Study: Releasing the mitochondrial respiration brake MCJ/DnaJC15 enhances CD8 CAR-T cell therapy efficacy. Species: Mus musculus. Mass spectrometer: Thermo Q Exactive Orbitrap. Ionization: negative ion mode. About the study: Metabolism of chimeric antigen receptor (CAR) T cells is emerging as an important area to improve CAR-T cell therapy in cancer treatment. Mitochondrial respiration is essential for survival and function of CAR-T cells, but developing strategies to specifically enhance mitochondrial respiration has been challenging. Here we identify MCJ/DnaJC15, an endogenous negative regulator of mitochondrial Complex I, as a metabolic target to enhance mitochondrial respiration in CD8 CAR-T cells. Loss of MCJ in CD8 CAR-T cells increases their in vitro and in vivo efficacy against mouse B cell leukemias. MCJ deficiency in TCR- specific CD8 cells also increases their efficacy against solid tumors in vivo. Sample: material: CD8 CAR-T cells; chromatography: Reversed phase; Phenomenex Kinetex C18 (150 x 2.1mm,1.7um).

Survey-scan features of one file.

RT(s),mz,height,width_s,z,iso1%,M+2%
40,380.852,1.3e5,2,-,-,-
40,242.944,1.3e5,2,-,-,-
40,652.840,5.4e5,2,-,-,-
40,642.812,3.8e5,1,-,-,-
40,696.783,3.5e5,1,-,-,-
40,516.827,3.0e5,2,-,-,-
40,501.009,2.9e5,2,-,-,-
40,664.858,2.3e5,2,-,-,-
40,692.946,2.2e5,1,-,-,-
40,598.830,2.0e5,2,-,-,-
40,776.790,1.9e5,1,-,-,-
40,445.041,1.6e5,1,-,-,-
40,450.836,1.5e5,2,-,-,-
40,382.849,1.4e5,2,-,-,-
40,734.843,1.1e5,1,-,-,-
41,402.938,5.6e5,2,-,-,-
41,584.853,5.5e5,2,-,-,-
41,702.975,3.6e5,2,-,-,-
41,649.003,3.2e5,2,-,-,-
41,334.950,2.8e5,2,-,-,-
41,404.896,2.6e5,2,-,-,-
41,581.016,2.3e5,2,-,-,-
41,636.984,2.3e5,2,-,-,-
41,784.978,2.2e5,1,-,-,-
41,600.827,2.0e5,2,-,-,-
41,404.935,1.7e5,2,-,-,-
41,518.824,1.6e5,2,-,-,-
41,689.851,1.6e5,2,-,-,-
41,460.897,1.5e5,1,-,-,-
41,576.782,1.1e5,1,-,-,-
41,645.016,5.9e5,2,-,-,-
41,718.831,5.3e5,2,-,-,-
41,455.069,4.9e5,2,-,-,-
41,634.988,4.8e5,2,-,-,-
41,638.825,4.6e5,2,-,-,-
41,523.057,4.5e5,2,-,-,-
41,387.082,4.3e5,2,-,-,-
41,716.840,3.9e5,2,1,34,-
41,786.818,3.6e5,2,-,-,-
41,727.019,3.4e5,2,-,-,-
41,584.814,3.3e5,2,-,-,-
41,540.909,2.9e5,2,-,-,-
41,795.007,2.7e5,2,-,-,-
41,720.828,2.6e5,2,-,-,-
41,854.806,2.5e5,2,-,-,-
41,141.017,2.4e5,3,-,-,-
41,716.990,2.3e5,2,-,-,-
41,770.962,2.1e5,2,-,-,-
41,666.817,1.8e5,2,-,-,-
41,530.842,1.7e5,1,-,-,-
41,653.864,1.6e5,1,-,-,-
41,620.915,1.4e5,2,-,-,-
41,856.800,1.3e5,2,-,-,-
41,377.086,1.2e5,3,-,-,-
41,868.820,1.2e5,2,-,-,-
41,796.848,4.7e5,2,-,-,-
41,591.044,4.7e5,2,-,-,-
41,472.884,4.4e5,2,-,-,-
41,659.032,3.9e5,2,-,-,-
41,713.004,3.7e5,2,-,-,-
41,322.893,3.7e5,3,-,-,-
41,704.815,3.6e5,2,-,-,-
41,706.812,2.8e5,2,-,-,-
41,652.802,2.3e5,2,-,-,-
41,762.851,2.1e5,2,-,-,-
41,812.820,2.0e5,2,-,-,-
41,788.814,1.9e5,2,-,-,-
41,586.811,1.7e5,2,-,-,-
41,878.849,1.5e5,2,-,-,-
41,254.906,1.4e5,3,-,-,-
41,324.890,1.4e5,2,-,-,-
41,278.924,1.2e5,2,-,-,-
41,336.909,1.2e5,2,-,-,-
41,594.843,5.8e5,2,-,-,-
41,674.887,4.7e5,3,-,-,-
41,742.876,4.0e5,2,-,-,-
41,562.957,3.9e5,2,-,-,-
41,494.970,3.3e5,2,-,-,-
41,387.114,3.3e5,2,-,-,-
41,460.865,3.0e5,2,-,-,-
41,528.852,2.7e5,2,-,-,-
41,610.855,2.7e5,2,-,-,-
41,864.834,2.6e5,2,-,-,-
41,810.863,2.6e5,2,-,-,-
41,780.991,2.5e5,3,-,-,-
41,608.897,2.5e5,2,-,-,-
41,687.858,2.4e5,1,-,-,-
41,850.818,2.2e5,1,-,-,-
41,657.889,2.1e5,2,-,-,-
41,426.982,2.0e5,3,-,-,-
41,622.875,1.8e5,2,-,-,-
41,798.842,1.6e5,2,-,-,-
41,678.843,1.6e5,1,-,-,-
41,695.865,1.5e5,2,-,-,-
41,668.814,1.5e5,1,-,-,-
41,341.109,1.3e5,2,-,-,-
41,898.826,1.3e5,2,-,-,-
41,358.995,1.2e5,2,-,-,-
41,802.836,1.2e5,2,-,-,-
41,848.978,1.2e5,2,-,-,-
